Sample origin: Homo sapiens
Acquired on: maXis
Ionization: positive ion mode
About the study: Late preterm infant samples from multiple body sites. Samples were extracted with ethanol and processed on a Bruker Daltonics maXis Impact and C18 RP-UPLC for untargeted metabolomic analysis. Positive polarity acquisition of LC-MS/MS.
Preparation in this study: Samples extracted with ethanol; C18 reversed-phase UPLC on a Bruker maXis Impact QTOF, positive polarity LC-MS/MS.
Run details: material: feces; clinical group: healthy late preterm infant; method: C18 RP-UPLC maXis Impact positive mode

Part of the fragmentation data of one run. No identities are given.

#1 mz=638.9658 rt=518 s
99.0815 / 15; 117.0930 / 75; 118.0956 / 15; 133.0881 / 13; 157.1069 / 21; 165.0932 / 18; 175.1358 / 43; 186.1250 / 42; 233.1751 / 24; 325.2032 / 100; 326.2050 / 16; 331.2164 / 27; 337.1086 / 71; 338.1129 / 13; 389.2565 / 39; 447.2977 / 46; 505.3438 / 36; 563.3821 / 28; 621.4265 / 31; 635.4333 / 35; 636.4487 / 13; 637.4013 / 53

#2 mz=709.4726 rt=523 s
146.9837 / 2; 279.0650 / 4; 295.2271 / 4; 323.0912 / 10; 339.2508 / 2; 357.2664 / 15; 358.2631 / 4; 365.1396 / 65; 366.1442 / 14; 367.1227 / 2; 369.3547 / 8; 370.3687 / 2; 383.2837 / 2; 401.2939 / 10; 402.2938 / 3; 437.2290 / 2; 481.2570 / 2; 544.4529 / 4; 706.9594 / 3; 707.3996 / 6; 707.4860 / 4; 709.4729 / 100

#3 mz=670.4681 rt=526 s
99.0815 / 1; 117.0920 / 4; 157.1090 / 1; 175.1330 / 2; 233.1746 / 1; 325.2097 / 1; 331.2170 / 1; 365.1424 / 2; 371.2403 / 1; 389.2570 / 2; 447.2930 / 2; 505.3421 / 2; 563.3764 / 2; 621.4327 / 1; 622.4294 / 1; 667.4444 / 2; 667.5146 / 4; 667.9454 / 1; 668.4353 / 1; 668.5205 / 2; 668.9347 / 1; 670.4672 / 100

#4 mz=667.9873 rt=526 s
87.0462 / 6; 117.0926 / 19; 157.1212 / 6; 175.1357 / 10; 186.1264 / 10; 233.1754 / 9; 255.1588 / 6; 279.0650 / 11; 313.2079 / 7; 313.2398 / 11; 325.2001 / 7; 357.2677 / 21; 365.1413 / 12; 389.2557 / 7; 393.2058 / 6; 401.2923 / 7; 447.3008 / 8; 505.3372 / 7; 563.3781 / 6; 665.3586 / 7; 665.4427 / 100; 666.4482 / 47

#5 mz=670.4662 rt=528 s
99.0818 / 1; 115.0766 / 1; 117.0926 / 4; 157.1063 / 2; 175.1335 / 3; 186.1265 / 2; 215.1499 / 1; 233.1794 / 1; 313.2056 / 1; 331.2116 / 1; 365.1401 / 1; 389.2569 / 3; 390.2634 / 1; 429.2864 / 1; 447.3005 / 4; 505.3438 / 2; 563.3839 / 2; 621.4270 / 1; 622.4257 / 1; 667.4528 / 1; 667.5239 / 1; 670.4667 / 100

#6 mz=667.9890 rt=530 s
115.0756 / 10; 117.0927 / 66; 157.1065 / 14; 157.1252 / 18; 175.1349 / 32; 186.1262 / 21; 233.1793 / 23; 279.0668 / 13; 313.2047 / 14; 325.2054 / 15; 331.2151 / 15; 337.1123 / 15; 357.2675 / 23; 365.1401 / 11; 389.2566 / 37; 447.2989 / 25; 505.3382 / 25; 524.5049 / 11; 563.3853 / 29; 621.4270 / 24; 665.4454 / 100; 666.4476 / 43

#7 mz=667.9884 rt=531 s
115.0772 / 12; 117.0921 / 45; 157.1068 / 20; 175.1362 / 29; 233.1797 / 14; 313.2021 / 13; 313.2381 / 16; 325.2032 / 22; 337.1085 / 11; 357.2648 / 10; 365.1441 / 19; 371.2446 / 10; 389.2561 / 32; 447.2933 / 26; 505.3392 / 27; 524.5099 / 17; 525.5120 / 10; 563.3806 / 21; 564.3854 / 12; 621.4224 / 17; 665.4460 / 100; 666.4471 / 31

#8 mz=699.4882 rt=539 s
81.0340 / 1; 115.0780 / 1; 117.0932 / 3; 157.1045 / 1; 175.1340 / 2; 186.1255 / 1; 233.1771 / 1; 255.1529 / 1; 313.2022 / 1; 331.2151 / 1; 371.2456 / 1; 389.2540 / 4; 447.2980 / 3; 448.3050 / 1; 505.3408 / 3; 506.3423 / 1; 563.3853 / 2; 564.3902 / 1; 621.4255 / 2; 679.4589 / 2; 680.4703 / 1; 699.4874 / 100

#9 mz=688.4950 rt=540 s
87.0450 / 14; 99.0805 / 20; 115.0764 / 21; 117.0920 / 100; 157.1073 / 16; 157.1241 / 27; 175.1355 / 70; 233.1763 / 45; 255.1589 / 16; 313.2016 / 32; 331.2160 / 17; 371.2439 / 25; 389.2549 / 47; 390.2596 / 21; 447.2963 / 58; 505.3406 / 41; 561.3658 / 15; 563.3793 / 30; 564.3911 / 16; 621.4290 / 36; 679.4747 / 33; 686.4633 / 17

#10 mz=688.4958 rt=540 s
87.0474 / 13; 99.0823 / 25; 108.0877 / 18; 115.0764 / 24; 117.0926 / 100; 157.1047 / 16; 157.1195 / 14; 175.1344 / 64; 233.1777 / 34; 255.1597 / 12; 291.2194 / 13; 313.2018 / 19; 331.2178 / 24; 389.2556 / 58; 447.2967 / 68; 448.3011 / 16; 505.3396 / 54; 563.3812 / 41; 564.3865 / 12; 621.4289 / 41; 622.4293 / 19; 679.4646 / 29

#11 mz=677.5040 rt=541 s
79.0652 / 2; 87.0449 / 8; 99.0811 / 7; 108.0879 / 11; 115.0760 / 6; 117.0926 / 20; 118.0958 / 2; 137.1079 / 4; 157.1239 / 10; 166.1279 / 3; 175.1346 / 15; 233.1764 / 4; 337.1080 / 62; 338.1110 / 12; 365.1403 / 100; 366.1428 / 20; 367.1513 / 2; 675.4459 / 2

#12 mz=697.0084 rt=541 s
99.0820 / 18; 115.0772 / 25; 117.0927 / 100; 157.1032 / 42; 175.1352 / 98; 176.1371 / 18; 186.1261 / 40; 233.1779 / 45; 313.2020 / 27; 331.2104 / 25; 389.2537 / 73; 447.2944 / 69; 448.3037 / 18; 505.3450 / 52; 506.3467 / 18; 563.3838 / 27; 564.3920 / 20; 621.4273 / 52; 679.4712 / 37; 693.4615 / 42; 694.4559 / 30; 695.4723 / 20

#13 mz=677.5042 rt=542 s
87.0457 / 7; 99.0817 / 4; 108.0874 / 8; 115.0770 / 4; 117.0925 / 12; 157.1230 / 4; 166.1297 / 2; 175.1350 / 9; 233.1772 / 5; 337.1077 / 49; 338.1118 / 8; 365.1402 / 100; 366.1435 / 20

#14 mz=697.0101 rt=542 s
99.0816 / 25; 117.0920 / 100; 157.1042 / 40; 157.1239 / 47; 175.1346 / 85; 186.1280 / 41; 233.1757 / 54; 313.2018 / 29; 331.2091 / 31; 389.2530 / 88; 447.2995 / 70; 448.3008 / 25; 505.3420 / 56; 506.3369 / 23; 563.3798 / 67; 564.3860 / 31; 621.4238 / 60; 622.4233 / 28; 679.4675 / 54; 693.4579 / 37; 694.4739 / 34; 695.4675 / 23

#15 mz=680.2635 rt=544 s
87.0448 / 3; 108.0873 / 5; 117.0923 / 4; 157.1245 / 2; 175.1357 / 3; 337.1084 / 47; 338.1123 / 7; 365.1398 / 100; 366.1428 / 19; 367.1465 / 3

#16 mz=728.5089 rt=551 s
117.0933 / 4; 157.1048 / 2; 157.1217 / 2; 175.1341 / 3; 186.1270 / 2; 215.1523 / 1; 233.1771 / 1; 313.1999 / 1; 389.2557 / 3; 429.2842 / 1; 447.3016 / 3; 505.3410 / 3; 563.3783 / 2; 621.4278 / 3; 679.4651 / 3; 724.9773 / 2; 725.4952 / 4; 725.8454 / 4; 725.9807 / 1; 726.1807 / 3; 726.5074 / 2; 728.5079 / 100

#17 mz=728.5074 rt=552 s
117.0924 / 4; 157.1042 / 2; 157.1255 / 2; 175.1355 / 4; 186.1266 / 2; 233.1777 / 2; 313.2023 / 2; 331.2126 / 2; 389.2561 / 3; 390.2618 / 1; 447.2989 / 3; 505.3383 / 3; 563.3830 / 3; 564.3827 / 1; 621.4278 / 2; 679.4688 / 2; 724.9697 / 2; 725.5052 / 3; 725.8428 / 3; 726.1764 / 1; 726.5132 / 1; 728.5081 / 100

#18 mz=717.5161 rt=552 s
99.0813 / 19; 115.0779 / 25; 117.0921 / 100; 157.1057 / 28; 157.1232 / 34; 175.1348 / 79; 186.1260 / 26; 233.1761 / 43; 255.1618 / 18; 291.2224 / 15; 313.2016 / 20; 331.2151 / 32; 389.2531 / 63; 390.2552 / 19; 447.2980 / 60; 448.2999 / 16; 505.3397 / 60; 563.3857 / 50; 564.3871 / 23; 621.4240 / 36; 622.4263 / 19; 679.4639 / 34

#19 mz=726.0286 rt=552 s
99.0817 / 20; 117.0923 / 100; 157.1065 / 35; 175.1341 / 84; 186.1272 / 38; 215.1470 / 18; 233.1783 / 45; 291.2219 / 18; 313.2032 / 19; 331.2164 / 23; 389.2563 / 60; 390.2572 / 23; 447.2989 / 60; 505.3411 / 62; 506.3458 / 21; 563.3811 / 40; 621.3323 / 17; 621.4236 / 49; 679.4723 / 35; 723.4905 / 32; 724.4155 / 19; 724.4808 / 48

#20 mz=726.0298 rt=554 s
115.0767 / 48; 117.0921 / 100; 157.1052 / 40; 157.1231 / 31; 175.1343 / 70; 186.1265 / 42; 215.1477 / 28; 233.1766 / 33; 313.2009 / 32; 331.2117 / 39; 371.2436 / 23; 389.2537 / 68; 390.2562 / 22; 447.2970 / 87; 448.3025 / 30; 505.3385 / 70; 506.3394 / 25; 563.3844 / 67; 621.4226 / 54; 679.4711 / 53; 723.4120 / 25; 723.4876 / 29

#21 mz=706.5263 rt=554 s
59.0516 / 3; 87.0451 / 13; 99.0811 / 15; 101.0959 / 3; 108.0868 / 18; 115.0761 / 14; 117.0914 / 26; 137.1078 / 13; 157.1245 / 14; 166.1283 / 2; 175.1347 / 22; 233.1767 / 13; 291.2195 / 4; 292.3043 / 2; 337.1023 / 5; 365.0655 / 2; 365.1406 / 100; 366.1446 / 16; 367.1490 / 3; 367.2750 / 3; 483.3659 / 2; 702.9681 / 4

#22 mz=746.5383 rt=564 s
99.0811 / 22; 115.0761 / 21; 117.0923 / 100; 157.1057 / 32; 157.1260 / 18; 175.1343 / 65; 186.1268 / 35; 233.1767 / 44; 313.2020 / 23; 331.2106 / 27; 389.2562 / 73; 390.2596 / 16; 447.2971 / 82; 505.3417 / 53; 506.3423 / 16; 545.3779 / 16; 563.3834 / 42; 564.3840 / 21; 584.4956 / 18; 621.4223 / 49; 679.4657 / 45; 737.5107 / 41

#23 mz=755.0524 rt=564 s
115.0764 / 35; 117.0925 / 100; 157.1074 / 48; 175.1358 / 97; 186.1269 / 58; 215.1469 / 26; 233.1779 / 71; 244.1686 / 28; 255.1576 / 20; 291.2182 / 30; 313.1998 / 27; 331.2126 / 22; 371.2484 / 25; 389.2567 / 76; 447.2970 / 84; 448.2953 / 25; 505.3415 / 88; 563.3836 / 62; 621.4278 / 63; 622.4257 / 26; 679.4694 / 30; 737.5064 / 32

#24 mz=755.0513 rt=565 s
99.0814 / 28; 115.0773 / 30; 117.0928 / 100; 157.1055 / 42; 157.1254 / 41; 175.1348 / 68; 186.1259 / 56; 215.1496 / 24; 233.1776 / 62; 313.2004 / 26; 331.2126 / 29; 389.2554 / 76; 447.2980 / 73; 448.3008 / 21; 505.3409 / 71; 506.3443 / 18; 563.3818 / 64; 621.4241 / 69; 679.4681 / 57; 680.4747 / 24; 737.5160 / 48; 753.4979 / 20

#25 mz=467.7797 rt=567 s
160.9759 / 9; 176.9706 / 5; 180.9919 / 6; 218.9789 / 9; 220.9836 / 7; 236.9933 / 8; 238.9917 / 6; 246.0666 / 7; 252.2727 / 9; 256.9993 / 6; 260.0928 / 6; 261.1135 / 9; 264.2337 / 6; 264.2724 / 100; 265.2740 / 20; 279.0018 / 12; 282.2827 / 14; 283.2875 / 6; 354.2127 / 6; 355.2018 / 8; 414.2247 / 11

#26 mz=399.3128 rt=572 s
115.9652 / 11; 117.9586 / 6; 397.2880 / 4; 399.3121 / 100

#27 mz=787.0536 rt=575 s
99.0807 / 2; 108.0866 / 2; 115.0763 / 2; 117.0920 / 9; 157.1255 / 3; 175.1347 / 6; 184.0758 / 4; 186.1256 / 4; 215.1448 / 2; 233.1774 / 4; 313.1992 / 2; 331.2137 / 2; 389.2543 / 5; 447.2959 / 8; 448.3026 / 2; 505.3395 / 6; 563.3854 / 4; 621.4246 / 4; 679.4655 / 4; 737.5141 / 3; 785.5364 / 2; 787.0524 / 100

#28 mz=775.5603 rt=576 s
99.0816 / 24; 115.0761 / 24; 117.0925 / 75; 157.1073 / 25; 157.1230 / 25; 175.1350 / 100; 184.0761 / 19; 186.1259 / 29; 233.1765 / 32; 313.2039 / 23; 331.2143 / 17; 389.2564 / 71; 447.2968 / 73; 505.3427 / 48; 506.3441 / 21; 563.3824 / 42; 621.4288 / 51; 622.4225 / 17; 679.4690 / 33; 737.5117 / 29; 738.5106 / 22; 773.5438 / 24

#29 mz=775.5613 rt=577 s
99.0815 / 19; 108.0871 / 18; 115.0769 / 23; 117.0924 / 100; 157.1056 / 24; 157.1246 / 31; 175.1342 / 97; 186.1272 / 34; 233.1787 / 37; 313.2009 / 19; 331.2143 / 22; 389.2562 / 71; 447.2996 / 65; 448.3036 / 17; 505.3413 / 75; 506.3416 / 17; 563.3818 / 51; 621.4259 / 46; 679.4692 / 40; 680.4709 / 16; 737.5135 / 29; 738.5164 / 18

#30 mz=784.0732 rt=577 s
99.0807 / 31; 115.0767 / 27; 117.0923 / 100; 157.1057 / 34; 157.1228 / 42; 175.1352 / 92; 184.0755 / 17; 186.1257 / 52; 233.1790 / 60; 291.2196 / 22; 313.2021 / 28; 331.2160 / 26; 389.2563 / 53; 447.2976 / 84; 505.3395 / 58; 506.3445 / 20; 563.3848 / 63; 564.3901 / 22; 621.4241 / 61; 679.4686 / 38; 680.4664 / 19; 737.5124 / 41
